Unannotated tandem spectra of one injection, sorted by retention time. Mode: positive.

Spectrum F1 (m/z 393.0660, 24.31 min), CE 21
149.0232 161
150.0268 161
168.8354 102
203.0859 999
248.9143 294
302.8197 217
309.8702 119
393.0656 344

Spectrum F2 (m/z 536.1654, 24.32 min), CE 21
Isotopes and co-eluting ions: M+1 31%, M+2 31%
56.9725 217
118.1576 250
229.8512 235
281.0511 259
299.0621 426
330.8459 392
396.8115 283
415.0334 260
465.1513 246
536.1666 999

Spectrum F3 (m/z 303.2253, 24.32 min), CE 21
52.9072 409
63.0086 423
84.9635 435
102.1279 999
106.0145 436
140.8884 418
155.8100 424
202.0899 976
252.0059 515

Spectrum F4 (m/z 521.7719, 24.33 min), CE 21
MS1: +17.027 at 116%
68.1353 931
68.3443 985
83.5979 999
120.8378 933
210.2219 803
399.4321 845

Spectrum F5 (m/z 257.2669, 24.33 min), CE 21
245.8138 59
257.2668 999

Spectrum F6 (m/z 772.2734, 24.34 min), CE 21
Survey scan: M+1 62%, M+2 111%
211.7720 493
453.0215 431
499.1083 478
686.4945 492
772.2776 999

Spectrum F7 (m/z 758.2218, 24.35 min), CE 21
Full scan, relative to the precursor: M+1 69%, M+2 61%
149.0446 72
203.0858 142
281.0504 128
299.0617 282
355.0701 145
359.0282 162
415.0362 164
429.0889 144
503.1077 74
758.2216 999

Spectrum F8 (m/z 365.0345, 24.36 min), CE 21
248.9148 752
295.7402 317
308.9729 459
365.0348 999

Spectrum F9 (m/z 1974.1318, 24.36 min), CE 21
150.7475 857
153.3995 999
221.7442 799
352.7972 805
454.0774 901

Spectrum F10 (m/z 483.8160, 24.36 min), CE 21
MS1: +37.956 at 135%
57.0219 821
65.5832 802
72.5599 778
103.7330 999
125.5839 856
133.7929 772
156.2820 941
223.9464 865
227.6787 827
306.2615 888

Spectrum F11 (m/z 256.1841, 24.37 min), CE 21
124.1535 15
188.2066 15
194.0094 125
203.0853 83
256.1842 999

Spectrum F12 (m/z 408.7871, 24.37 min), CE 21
88.9151 174
90.1243 163
130.9399 161
286.2205 186
290.7971 322
318.7920 999
359.1635 191
363.7907 396
392.1762 165
408.7870 634

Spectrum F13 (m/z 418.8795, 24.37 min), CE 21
74.0147 942
104.1120 968
108.9880 980
119.8919 870
154.1075 933
189.0933 989
319.0201 999
363.3153 970

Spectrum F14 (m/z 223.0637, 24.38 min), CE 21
98.8818 152
133.9158 136
149.0231 175
149.0793 131
203.0854 696
223.0636 999

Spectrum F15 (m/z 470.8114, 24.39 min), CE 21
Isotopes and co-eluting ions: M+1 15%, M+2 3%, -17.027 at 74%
202.0897 916
218.0141 382
239.2816 390
318.7918 999
363.7886 781
408.7857 732

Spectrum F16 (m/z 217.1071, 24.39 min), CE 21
155.0703 147
173.0809 158
199.1897 71
217.1060 999

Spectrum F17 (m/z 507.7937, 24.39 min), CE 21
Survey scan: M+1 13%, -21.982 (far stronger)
54.7945 617
77.5036 640
114.5290 587
131.4343 639
136.6581 603
155.1205 645
166.4199 604
233.6979 693
330.8445 999
478.6940 670

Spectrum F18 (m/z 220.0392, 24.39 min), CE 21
71.0448 819
90.9770 890
107.9600 999

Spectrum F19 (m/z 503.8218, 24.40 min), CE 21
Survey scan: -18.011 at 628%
165.2022 732
184.9625 811
203.7988 868
299.0608 999
384.9846 894

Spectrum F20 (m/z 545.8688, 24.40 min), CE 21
85.8833 161
149.9737 139
156.1899 134
203.0851 999
390.7669 168

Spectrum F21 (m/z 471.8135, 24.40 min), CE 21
74.0705 117
121.8695 117
126.0965 120
156.1112 104
203.0856 999
274.0261 107
331.1298 112
343.1266 118
408.7888 226
461.0323 113

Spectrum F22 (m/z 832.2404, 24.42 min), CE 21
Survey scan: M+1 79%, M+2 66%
221.0845 140
281.0510 112
295.1026 48
299.0615 181
355.0698 593
415.0366 110
429.0894 82
602.2272 49
612.8893 54
832.2397 999

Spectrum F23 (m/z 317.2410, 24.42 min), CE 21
68.0255 313
102.1279 999
114.9894 319
134.8264 354
283.2332 308

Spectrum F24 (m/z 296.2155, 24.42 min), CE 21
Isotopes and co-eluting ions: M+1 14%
90.9768 180
125.1074 260
177.1504 56
187.1875 57
207.1855 510
241.9362 52
256.1767 64
296.2155 999

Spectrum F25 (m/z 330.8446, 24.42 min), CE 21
109.0399 139
115.0472 146
203.0851 999
311.7671 151
330.8447 452

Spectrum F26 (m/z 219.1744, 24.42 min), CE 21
102.0566 60
219.1743 999

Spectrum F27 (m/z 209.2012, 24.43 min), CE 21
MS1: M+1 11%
62.9769 16
135.0805 22
149.0228 21
149.1327 16
209.2012 999

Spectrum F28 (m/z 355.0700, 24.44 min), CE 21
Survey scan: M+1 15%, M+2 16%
57.0206 78
73.0468 201
90.0569 72
222.0851 75
274.9795 69
285.0100 238
331.3294 73
355.0702 999

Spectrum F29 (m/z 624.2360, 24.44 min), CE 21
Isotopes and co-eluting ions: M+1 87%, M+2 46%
114.0903 180
203.0856 999
221.0842 473
239.0944 261
295.1038 265
404.7136 199
624.2359 600

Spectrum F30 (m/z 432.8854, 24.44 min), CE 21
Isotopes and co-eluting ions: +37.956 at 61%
75.0391 142
98.9844 367
203.0854 999
210.9498 179
432.8843 194

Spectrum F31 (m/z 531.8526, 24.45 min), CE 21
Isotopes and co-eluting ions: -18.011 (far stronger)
203.0857 999
216.1248 178
265.8369 187
298.7240 188
307.0819 184
390.0988 228

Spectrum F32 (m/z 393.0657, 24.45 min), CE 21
90.9012 255
106.0573 295
146.1213 300
149.0234 705
150.0273 295
245.8230 266
248.9145 303
302.8198 282
308.9720 296
393.0653 999

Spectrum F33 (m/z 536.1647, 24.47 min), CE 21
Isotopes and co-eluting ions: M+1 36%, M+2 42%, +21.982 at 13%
98.9038 220
104.9938 218
161.9668 254
299.0612 700
387.6926 229
503.1083 261
519.1367 246
536.1642 999

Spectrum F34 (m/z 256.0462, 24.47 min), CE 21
194.0093 615
202.0781 399
203.0854 102
256.0461 999

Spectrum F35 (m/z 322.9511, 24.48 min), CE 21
68.9157 184
202.0775 908
216.2370 179
236.8777 303
263.9014 253
280.9041 269
281.9123 999
289.3225 179
307.9268 205
322.9507 605

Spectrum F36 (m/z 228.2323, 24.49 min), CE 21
95.1036 51
161.0796 51
175.1530 46
175.8632 61
202.0775 330
203.0856 51
228.2320 999

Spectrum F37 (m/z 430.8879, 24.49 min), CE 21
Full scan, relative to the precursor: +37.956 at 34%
98.9842 250
103.1203 164
201.9852 179
202.0776 999
222.7926 171
271.2474 168
302.8308 168
364.1394 166
430.8889 188

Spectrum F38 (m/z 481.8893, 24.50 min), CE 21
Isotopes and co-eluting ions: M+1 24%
202.0782 666
203.0857 130
210.9591 142
218.9251 136
318.7922 287
324.6504 148
363.7897 999
422.8391 241
474.4607 132
481.8914 251

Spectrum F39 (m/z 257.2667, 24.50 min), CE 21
143.0824 59
202.0778 266
257.2669 999

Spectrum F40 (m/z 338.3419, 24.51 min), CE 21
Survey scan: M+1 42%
85.0798 119
202.0776 657
203.0838 130
244.2152 118
338.3417 999

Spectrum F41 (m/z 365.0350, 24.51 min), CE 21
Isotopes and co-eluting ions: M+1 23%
67.0011 166
82.0271 178
107.9055 205
202.0777 999
248.9139 204
256.0193 204
280.9399 202
305.9648 194
308.9703 213
365.0355 786

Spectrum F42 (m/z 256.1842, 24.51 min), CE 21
108.8664 15
189.1725 14
194.0094 124
256.1842 999

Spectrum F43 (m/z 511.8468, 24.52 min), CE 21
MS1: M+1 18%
96.8621 110
128.8917 121
155.1602 118
174.9031 133
203.0851 999
418.7286 135

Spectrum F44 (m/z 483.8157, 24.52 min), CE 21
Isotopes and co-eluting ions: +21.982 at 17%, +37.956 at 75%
83.8677 907
155.0965 967
159.1634 951
469.8027 999

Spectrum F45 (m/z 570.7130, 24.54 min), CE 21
86.9957 155
203.0853 999
233.1331 138
233.9797 157
258.3073 138
442.7387 165
469.7236 151
496.7147 198
523.6348 158
570.7117 378

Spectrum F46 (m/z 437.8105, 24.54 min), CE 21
50.7278 551
57.5835 541
84.3837 588
129.3580 815
137.7909 564
179.6404 542
291.3892 585
316.7979 999
332.1161 597
361.7944 866

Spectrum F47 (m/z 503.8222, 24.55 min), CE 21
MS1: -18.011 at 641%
155.8697 988
310.0461 991
341.1204 864
389.0844 935
440.0678 999
462.2778 888

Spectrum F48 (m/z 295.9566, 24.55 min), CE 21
90.9767 480
125.1075 409
144.0132 149
165.8647 124
207.1855 999
295.9561 236

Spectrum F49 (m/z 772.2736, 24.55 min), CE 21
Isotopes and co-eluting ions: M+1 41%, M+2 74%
124.0371 335
124.9854 345
174.8584 380
295.1031 354
301.7302 399
309.1011 384
772.2723 999

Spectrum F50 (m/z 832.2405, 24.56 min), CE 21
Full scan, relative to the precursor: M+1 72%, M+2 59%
149.0451 88
221.0851 110
239.0947 130
281.0504 91
285.0088 85
299.0607 265
355.0703 572
359.0287 74
415.0366 135
832.2407 999

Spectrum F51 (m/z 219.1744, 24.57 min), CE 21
49.9385 52
60.9440 66
137.1078 75
167.1489 57
215.1641 51
219.1743 999

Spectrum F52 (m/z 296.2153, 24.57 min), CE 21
50.0195 43
53.9733 51
57.0844 44
62.0133 46
83.0026 56
90.9767 148
125.1075 201
207.1856 404
208.2613 47
296.2155 999

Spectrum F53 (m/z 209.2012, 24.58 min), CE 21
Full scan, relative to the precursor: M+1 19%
105.0434 23
149.0233 37
149.1332 22
170.8793 21
188.9570 20
209.2012 999

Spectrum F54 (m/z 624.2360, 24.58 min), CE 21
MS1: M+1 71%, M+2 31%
81.9708 311
115.8718 275
131.9374 288
221.0848 467
225.0435 331
239.0942 368
295.1033 514
369.1220 510
537.1983 309
624.2359 999

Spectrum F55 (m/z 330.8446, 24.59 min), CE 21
104.9471 329
165.7978 282
166.8126 280
330.8452 999

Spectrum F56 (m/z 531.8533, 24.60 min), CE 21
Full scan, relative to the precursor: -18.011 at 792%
88.0948 826
139.8949 717
149.0927 999
160.1482 832
171.1662 927

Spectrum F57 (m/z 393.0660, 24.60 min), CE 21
149.0233 334
150.0269 336
248.9140 420
264.1954 193
290.9619 324
302.8204 526
308.9722 330
320.8301 254
361.2974 199
393.0660 999

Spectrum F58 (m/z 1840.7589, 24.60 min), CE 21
170.7319 772
447.5262 999
680.5597 797
733.6617 864
1000.0311 761

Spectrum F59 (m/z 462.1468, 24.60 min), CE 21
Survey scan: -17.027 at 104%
55.5088 717
89.9891 803
101.7700 806
105.8393 776
118.5429 799
383.7722 765
431.0851 999

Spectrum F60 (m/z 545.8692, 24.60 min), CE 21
93.9007 894
131.1585 922
218.0715 814
500.0728 999

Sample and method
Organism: Homo sapiens; human cytomegalovirus
Mass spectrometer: Thermo Orbitrap Exploris 240
Strain: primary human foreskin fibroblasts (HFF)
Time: 72 hours post infection
Treatment: HCMV infection with vehicle (water)
Material: cultured primary fibroblast cells
Method: positive mode, reversed phase C18
Sample: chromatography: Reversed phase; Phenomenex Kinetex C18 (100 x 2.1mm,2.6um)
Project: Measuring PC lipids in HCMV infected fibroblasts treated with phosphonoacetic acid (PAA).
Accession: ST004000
